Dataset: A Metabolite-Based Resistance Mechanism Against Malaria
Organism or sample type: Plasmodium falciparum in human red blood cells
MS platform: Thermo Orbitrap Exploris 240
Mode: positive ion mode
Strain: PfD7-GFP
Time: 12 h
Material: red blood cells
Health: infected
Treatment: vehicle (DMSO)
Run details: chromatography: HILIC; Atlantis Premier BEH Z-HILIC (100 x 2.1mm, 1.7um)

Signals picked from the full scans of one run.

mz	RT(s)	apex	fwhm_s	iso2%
138.116	340	2.0e5	17	-
133.099	340	1.6e5	17	-
244.092	340	1.2e5	16	-
144.048	340	9.3e4	19	-
267.118	340	7.8e4	23	-
279.134	341	1.6e5	15	-
144.105	342	4.0e5	18	-
360.199	342	1.7e5	19	-
447.255	342	1.7e5	12	-
266.119	342	8.9e4	9	-
144.109	342	8.8e4	11	-
132.108	342	6.0e4	13	-
79.021	342	4.7e5	18	-
408.206	342	3.7e5	12	-
122.071	342	3.0e5	25	-
203.158	342	1.0e5	21	-
267.127	342	7.8e4	12	-
274.122	342	6.1e4	23	-
76.039	343	3.0e5	13	-
759.270	343	2.7e5	18	-
309.118	343	1.5e5	25	-
266.109	343	1.2e5	18	64
188.139	344	4.7e5	18	-
195.122	344	2.5e5	7	-
188.070	344	2.3e5	3	-
194.117	344	1.7e5	15	-
166.084	345	1.7e5	17	-
265.104	345	6.5e4	4	-
145.099	346	1.8e5	6	-
277.104	346	1.0e5	48	-
329.207	347	6.3e4	9	-
194.117	348	2.5e5	4	-
190.144	348	1.3e5	13	-
178.086	350	6.6e4	13	-
276.101	351	4.4e5	22	-
83.060	351	2.1e5	11	-
60.044	351	1.3e5	132	-
119.083	351	6.2e4	4	-
194.117	352	2.5e5	4	-
195.123	353	3.0e5	12	-
118.083	353	2.3e5	8	-
261.181	354	1.4e5	11	-
184.985	354	2.2e5	31	-
159.091	354	1.0e5	13	-
118.081	354	7.4e4	7	-
382.190	354	5.8e4	10	-
265.035	354	5.7e4	12	-
186.112	355	5.2e5	10	-
520.251	355	1.7e5	12	-
356.115	355	1.6e5	27	-
433.240	355	8.1e4	16	-
471.196	355	7.0e4	16	-
156.042	356	5.4e5	6	-
733.254	356	2.2e5	18	-
361.219	356	2.1e5	18	-
233.078	356	6.6e4	61	-
79.021	357	3.5e5	16	-
194.117	357	2.7e5	11	-
636.334	357	1.1e5	13	-
303.191	358	3.9e5	10	-
164.128	358	2.2e5	14	-
86.096	358	2.0e5	27	-
195.122	359	2.8e5	8	-
119.083	360	2.3e5	10	-
162.123	361	3.9e5	9	-
83.060	361	1.9e5	6	-
140.068	362	1.7e5	18	-
508.002	362	7.1e4	57	-
184.133	363	3.9e5	6	-
184.985	363	2.7e5	16	-
299.135	363	2.4e5	15	-
146.092	363	1.7e5	17	-
455.222	363	6.9e4	15	-
317.158	363	6.6e4	6	-
156.042	364	5.6e5	13	-
257.147	364	8.9e4	16	-
150.058	365	4.7e5	4	-
346.233	365	1.3e5	13	-
184.133	366	4.4e5	7	-
358.233	366	1.2e5	8	-
118.090	367	3.9e5	5	-
83.060	367	2.0e5	28	-
76.039	367	1.7e5	5	-
184.090	367	7.1e4	13	-
215.139	368	1.4e5	10	-
120.092	369	2.1e5	9	-
177.134	370	1.3e5	8	-
76.039	372	1.6e5	13	-
189.131	373	4.8e5	10	-
194.117	374	2.9e5	12	-
383.138	374	2.7e5	9	6
113.107	375	1.8e5	33	-
195.123	376	2.8e5	44	-
133.032	376	2.0e5	9	-
88.076	376	1.8e5	35	-
162.076	376	9.3e4	14	-
104.053	377	1.1e5	12	-
170.117	377	1.0e5	17	-
60.055	377	6.5e4	11	-
614.271	377	6.2e4	11	-
190.143	377	5.9e4	10	-
79.021	378	3.1e5	53	-
171.149	378	2.2e5	6	-
138.048	378	8.3e4	13	-
203.223	378	6.6e4	13	-
158.068	378	6.4e4	11	-
155.069	378	6.0e4	12	-
100.112	379	1.0e5	77	-
88.075	379	2.0e5	5	-
374.301	379	8.9e4	40	-
145.133	380	7.5e4	17	-
241.146	380	6.5e4	22	-
130.159	382	2.9e5	46	-
184.985	382	2.6e5	13	-
174.112	382	5.6e4	11	-
138.055	383	5.4e5	14	-
171.149	383	2.2e5	4	-
145.108	385	6.0e4	13	-
170.092	387	5.6e4	10	-
476.250	388	1.9e5	8	-
76.039	388	1.4e5	63	-
86.096	388	1.3e5	73	-
186.112	388	8.3e4	6	-
251.069	389	4.3e5	12	-
184.985	389	3.2e5	37	-
223.031	391	8.7e4	11	-
144.102	393	2.2e5	14	-
186.112	395	2.4e5	9	-
130.159	397	3.0e5	27	-
194.117	398	3.6e5	26	-
241.147	398	6.8e4	31	-
186.981	399	1.3e5	107	-
240.180	399	6.9e4	30	-
72.081	400	1.8e5	17	-
113.107	401	2.4e5	13	-
167.013	401	5.9e4	103	-
88.075	403	2.1e5	9	-
242.152	403	7.5e4	44	-
375.321	403	6.1e4	33	-
171.149	404	2.1e5	20	-
212.106	404	5.9e4	14	-
241.146	405	7.4e4	15	-
168.069	405	1.2e5	41	-
174.013	405	1.0e5	7	-
341.012	405	6.9e4	6	-
243.161	405	6.8e4	26	-
205.961	405	6.5e4	6	-
273.999	405	5.6e4	6	-
278.117	406	1.4e5	9	-
189.987	406	1.2e5	7	-
745.219	406	8.2e4	6	-
346.197	406	7.2e4	6	-
73.084	408	1.1e5	6	-
700.137	408	7.4e4	18	-
182.078	409	1.5e5	5	-
148.097	409	8.4e4	13	-
76.094	410	2.6e5	6	-
174.050	411	1.6e5	5	-
130.083	411	1.3e5	4	-
276.155	411	7.8e4	17	-
130.159	412	1.9e5	4	-
202.053	413	3.5e5	11	-
733.254	413	2.8e5	13	13
261.038	413	5.7e4	14	-
152.068	414	1.1e5	5	-
119.083	414	9.1e4	9	-
619.163	414	8.3e4	18	-
101.059	414	7.4e4	6	-
328.139	414	6.4e4	17	-
185.983	415	5.4e5	63	-
64.016	415	1.9e5	18	-
118.089	415	1.8e5	8	-
116.070	415	1.5e5	69	-
194.117	415	1.4e5	5	-
433.161	415	1.2e5	8	-
455.143	415	1.1e5	7	-
230.113	415	9.2e4	10	-
144.957	415	8.9e4	80	-
274.035	415	8.3e4	11	-
220.011	415	8.1e4	13	-
325.066	415	6.6e4	7	-
420.163	415	6.3e4	6	-
345.109	415	5.7e4	9	-
76.094	416	4.1e5	6	-
745.254	416	3.6e5	13	13
73.084	416	2.1e5	8	-
118.089	416	1.7e5	7	-
118.083	416	1.5e5	6	-
467.143	416	1.4e5	8	-
160.099	416	1.3e5	6	-
218.150	416	1.3e5	15	-
445.161	416	9.7e4	7	-
303.084	416	9.3e4	9	-
281.147	416	7.7e4	8	-
233.009	416	6.9e4	10	-
122.099	416	6.7e4	9	-
337.066	416	6.7e4	6	-
118.090	416	6.4e4	4	-
242.991	416	5.7e4	10	-
410.225	416	4.1e5	7	-
174.050	416	3.4e5	6	-
190.024	416	1.3e5	9	-
339.105	416	1.1e5	6	-
767.236	416	7.9e4	9	-
596.221	416	6.2e4	6	-
185.983	418	4.8e5	30	-
70.065	418	1.4e5	4	-
219.145	418	6.3e4	11	-
88.075	419	2.9e5	18	-
221.092	419	1.7e5	11	-
204.134	419	1.1e5	14	-
130.159	420	2.8e5	7	-
162.112	420	2.8e5	6	-
83.060	420	1.7e5	6	-
100.075	420	6.8e4	12	-
225.121	421	1.0e5	6	-
185.128	421	8.2e4	6	-
241.095	421	6.4e4	6	-
194.138	422	4.9e5	11	-
175.116	422	1.4e5	5	-
116.068	422	1.3e5	4	-
244.111	423	1.0e5	12	-
106.086	423	8.6e4	10	-
184.985	424	2.8e5	7	-
113.107	424	2.2e5	15	-
170.970	424	1.1e5	5	-
84.081	424	7.5e4	9	-
117.067	425	1.3e5	5	-
175.144	426	2.9e5	9	-
294.154	427	9.9e4	23	-
208.063	427	7.1e4	6	-
74.078	427	3.2e5	10	-
237.087	427	2.7e5	10	-
64.016	427	1.7e5	8	-
200.128	427	1.3e5	13	-
283.132	427	7.5e4	10	-
160.034	428	2.2e5	8	-
158.092	428	2.0e5	7	-
403.114	428	1.3e5	7	-
176.008	428	1.1e5	10	-
138.052	428	8.2e4	8	-
146.081	428	7.6e4	12	-
731.239	429	4.8e5	10	13
120.084	429	2.3e5	8	-
171.149	429	2.3e5	35	-
425.096	429	1.3e5	7	-
309.035	429	8.1e4	7	-
287.053	429	7.0e4	9	-
540.159	429	7.0e4	6	-
190.979	429	6.4e4	66	-
218.993	429	5.9e4	10	-
430.113	429	5.7e4	6	-
116.073	430	3.2e5	5	-
170.970	430	2.8e5	7	-
186.943	430	1.4e5	9	-
116.074	430	1.4e5	6	-
601.318	430	1.0e5	6	-
116.076	430	9.8e4	8	-
684.163	430	8.6e4	30	-
278.117	430	6.7e4	9	-
213.123	430	6.0e4	13	-
116.088	430	5.9e4	7	-
116.077	431	5.7e4	9	-
203.223	433	2.6e5	19	-
189.123	433	6.6e4	6	-
115.123	435	2.2e5	25	-
130.086	435	1.9e5	7	-
170.117	436	8.0e4	19	-
132.102	437	5.2e5	27	-
146.117	438	4.5e5	7	-
130.159	438	3.2e5	28	-
194.117	439	3.7e5	22	-
217.104	439	7.0e4	19	-
284.206	439	6.3e4	32	-
113.107	440	2.9e5	12	-
195.123	440	2.5e5	30	-
88.075	440	2.2e5	11	-
90.091	440	9.3e4	35	-
193.008	440	7.9e4	12	-
84.911	441	3.6e5	3	-
86.908	441	1.6e5	3	-
184.094	441	1.2e5	8	-
200.068	441	6.4e4	9	-
144.102	442	5.6e5	7	-
240.180	442	7.2e4	21	-
90.976	442	6.5e4	22	-
194.117	442	3.4e5	5	-
115.123	442	2.5e5	10	-
157.133	442	5.6e4	20	-
219.097	444	3.0e5	5	-
130.086	444	1.3e5	63	-
241.079	444	8.6e4	4	-
184.985	445	3.1e5	21	-
215.139	445	2.4e5	6	-
374.301	445	7.1e4	18	-
182.165	446	8.9e4	21	-
194.117	447	3.7e5	8	-
113.107	447	2.9e5	11	-
139.123	448	1.8e5	82	-
100.112	448	1.2e5	70	-
114.091	448	9.0e4	23	-
143.154	448	7.1e4	23	-
415.218	448	6.6e4	4	-
203.223	449	5.2e5	7	-
146.165	449	1.8e5	7	-
184.181	449	1.1e5	23	-
258.899	449	8.1e4	4	-
210.196	449	6.2e4	24	-
230.151	450	1.7e5	5	-
79.989	450	1.6e5	3	-
368.219	450	1.2e5	8	-
189.052	450	9.9e4	8	-
264.844	450	9.2e4	4	-
102.091	450	7.3e4	7	-
510.783	450	5.8e4	3	-
103.039	451	2.1e5	5	-
83.060	451	1.8e5	88	-
165.054	451	1.7e5	4	-
700.137	451	8.9e4	17	-
448.740	451	8.3e4	17	-
140.995	451	6.2e4	5	-
277.104	452	4.1e5	11	8
233.078	452	3.5e5	9	8
202.143	452	1.5e5	7	-
190.143	452	1.1e5	6	-
188.101	453	3.4e5	9	-
425.915	453	1.5e5	13	-
176.128	453	9.8e4	6	-
156.042	453	9.3e4	8	-
509.876	453	8.5e4	13	-
289.141	453	6.4e4	7	-
347.182	453	6.2e4	12	-
593.837	453	5.7e4	13	-
257.993	454	5.2e5	13	15
341.954	454	9.4e4	13	-
264.013	454	9.4e4	11	-
321.131	454	1.1e5	35	-
60.304	455	9.1e4	5	-
530.281	456	3.4e5	7	-
222.940	456	2.2e5	5	-
260.896	456	1.6e5	5	-
344.857	456	9.9e4	5	-
568.237	457	1.5e5	6	-
428.818	457	5.7e4	5	-
606.192	457	5.7e4	6	-
207.889	458	2.8e5	5	-
111.091	459	2.8e5	10	-
300.084	459	1.8e5	4	-
338.040	459	9.8e4	4	-
192.123	460	5.5e5	6	-
112.896	460	1.8e5	36	-
292.833	460	6.7e4	8	-
62.060	460	5.9e4	6	-
290.836	461	2.9e5	10	-
230.079	461	2.9e5	5	-
176.128	461	2.6e5	4	-
879.575	461	1.8e5	14	-
206.891	461	1.1e5	9	-
295.846	461	5.7e4	10	-
206.892	462	1.2e5	11	-
144.102	462	9.6e4	5	-
182.058	462	9.1e4	6	-
282.816	462	8.9e4	27	-
880.573	463	4.3e5	12	-
87.044	463	3.0e5	5	-
210.882	463	3.0e5	10	-
86.060	463	2.9e5	5	-
882.572	463	1.4e5	11	-
261.144	463	1.2e5	6	-
292.836	463	7.1e4	8	-
878.575	464	4.7e5	12	-
630.688	464	4.6e5	9	13
378.804	464	3.0e5	10	-
60.304	464	2.9e5	9	-
798.610	464	2.7e5	9	19
280.818	464	1.9e5	22	-
122.928	464	1.5e5	6	-
214.084	464	1.2e5	4	-
60.526	464	1.2e5	9	-
69.633	464	1.1e5	8	-
836.594	464	1.0e5	15	-
292.834	464	9.7e4	10	-
72.712	464	8.2e4	10	-
122.929	464	7.1e4	4	-
740.348	464	6.2e4	5	-
534.699	464	5.9e4	18	-
714.649	465	3.6e5	10	22
123.928	465	3.0e5	10	-
122.927	465	1.9e5	6	-
166.950	465	1.1e5	13	-
296.841	465	7.1e4	9	-
450.738	465	6.7e4	17	-
122.921	466	2.1e5	9	-
881.574	466	1.1e5	14	-
837.594	466	1.6e5	14	-
838.593	466	1.5e5	12	-
612.716	469	6.9e4	7	-
532.702	469	6.5e4	25	-
778.640	469	6.5e4	6	-
114.066	470	2.4e5	35	-
